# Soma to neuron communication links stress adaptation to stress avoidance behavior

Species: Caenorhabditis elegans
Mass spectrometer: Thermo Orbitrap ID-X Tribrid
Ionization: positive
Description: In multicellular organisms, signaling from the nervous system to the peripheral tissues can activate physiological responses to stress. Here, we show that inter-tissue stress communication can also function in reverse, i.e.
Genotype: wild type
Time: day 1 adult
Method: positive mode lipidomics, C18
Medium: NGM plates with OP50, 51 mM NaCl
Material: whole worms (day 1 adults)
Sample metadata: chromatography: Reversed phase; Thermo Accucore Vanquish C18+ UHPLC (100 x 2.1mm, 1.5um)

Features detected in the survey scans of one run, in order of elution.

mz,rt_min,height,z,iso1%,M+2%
502.3736,3.74,2.4e5,-,-,-
546.4362,3.74,2.3e5,-,-,-
368.3159,3.74,1.9e5,-,-,-
708.4210,3.74,1.9e5,-,-,-
758.4599,3.74,1.7e5,-,-,-
283.2266,3.74,1.6e5,-,-,-
466.3290,3.77,8.6e5,-,-,-
736.4751,3.77,3.3e5,-,-,-
353.3049,3.77,3.0e5,-,-,-
284.2946,3.77,2.9e5,-,-,-
438.3936,3.77,2.5e5,-,-,-
842.5170,3.77,2.4e5,-,-,-
622.4084,3.77,2.3e5,-,-,-
428.3367,3.77,2.3e5,-,-,-
887.5471,3.77,2.1e5,1,75,-
423.3831,3.77,2.1e5,-,-,-
826.5229,3.77,2.0e5,-,-,-
678.4335,3.77,1.8e5,-,-,-
636.4237,3.77,1.7e5,-,-,-
321.2423,3.79,1.6e6,1,21,-
492.3682,3.79,1.5e6,1,26,-
558.3528,3.79,1.5e6,1,35,-
1448.9246,3.79,1.1e6,1,91,46
320.2583,3.79,9.4e5,-,-,-
283.2630,3.79,8.7e5,-,-,-
315.2528,3.79,8.6e5,-,-,-
469.2923,3.79,8.3e5,1,33,-
892.5323,3.79,7.0e5,-,-,-
698.4386,3.79,5.1e5,1,42,-
464.3366,3.79,4.7e5,-,-,-
800.4861,3.79,3.8e5,1,66,-
872.5058,3.79,3.4e5,-,-,-
505.3636,3.79,3.4e5,-,-,-
812.5072,3.79,3.0e5,1,54,-
722.4598,3.79,3.0e5,-,-,-
265.2525,3.79,2.8e5,-,-,-
638.4022,3.79,2.7e5,-,-,-
750.4705,3.79,2.7e5,-,-,-
828.5012,3.79,2.4e5,-,-,-
948.5441,3.79,2.3e5,-,-,-
506.3671,3.79,2.2e5,-,-,-
365.2661,3.79,2.1e5,-,-,-
592.3596,3.79,1.8e5,-,-,-
1279.7784,3.82,1.5e6,1,71,31
634.4076,3.82,1.4e6,1,37,-
818.4966,3.82,7.7e5,1,44,-
876.5386,3.82,5.2e5,1,51,-
838.5227,3.82,3.9e5,1,49,-
355.3682,3.82,3.5e5,-,-,-
427.2640,3.82,2.6e5,3,90,-
415.3205,3.84,7.8e5,1,31,-
644.3920,3.84,5.0e5,-,-,-
338.3417,3.84,3.9e5,-,-,-
688.4551,3.84,3.0e5,1,51,-
330.3366,3.84,2.2e5,-,-,-
356.3522,3.84,2.0e5,-,-,-
896.5619,3.84,1.7e5,1,60,-
439.3781,3.84,1.6e5,-,-,-
712.4546,3.87,7.1e5,1,42,-
354.3366,3.87,4.4e5,-,-,-
407.2555,3.87,3.7e5,-,-,-
482.4311,3.87,3.3e5,-,-,-
594.3762,3.87,2.4e5,-,-,-
299.2580,3.87,2.3e5,-,-,-
672.5254,3.87,2.1e5,-,-,-
890.5395,3.87,1.8e5,-,-,-
856.5331,3.89,5.4e5,1,55,-
454.3890,3.89,5.1e5,-,-,-
674.4389,3.89,4.4e5,1,35,-
704.4495,3.89,4.3e5,1,33,-
796.9872,3.89,3.3e5,2,102,-
535.3443,3.89,2.6e5,-,-,-
628.4992,3.89,2.6e5,1,38,-
626.3881,3.89,2.5e5,-,-,-
397.3425,3.89,2.4e5,-,-,-
522.3178,3.89,2.1e5,-,-,-
577.3605,3.89,2.0e5,-,-,-
816.5010,3.89,1.8e5,-,-,-
794.4967,3.92,3.5e5,1,45,-
938.5765,3.92,2.9e5,2,111,-
888.5674,3.92,2.6e5,2,90,-
444.4046,3.92,2.3e5,-,-,-
854.0028,3.94,3.9e5,2,84,-
584.4731,3.94,3.0e5,-,-,-
657.7568,3.97,4.2e5,3,112,-
986.1314,3.97,4.2e5,2,115,-
828.5384,3.97,2.9e5,1,56,-
466.4001,3.97,2.5e5,-,-,-
714.1388,3.97,2.5e5,3,183,-
1071.2063,3.97,1.6e5,-,-,-
326.3053,3.99,1.0e6,1,23,-
676.4179,3.99,5.7e5,1,40,-
853.5417,3.99,4.5e5,-,-,-
546.3527,3.99,3.9e5,-,-,-
832.5121,3.99,3.9e5,1,48,-
540.4468,3.99,3.7e5,1,27,-
678.4342,3.99,2.8e5,1,45,-
256.2634,3.99,2.6e5,-,-,-
916.5544,3.99,2.6e5,1,74,-
858.5487,3.99,2.6e5,-,-,-
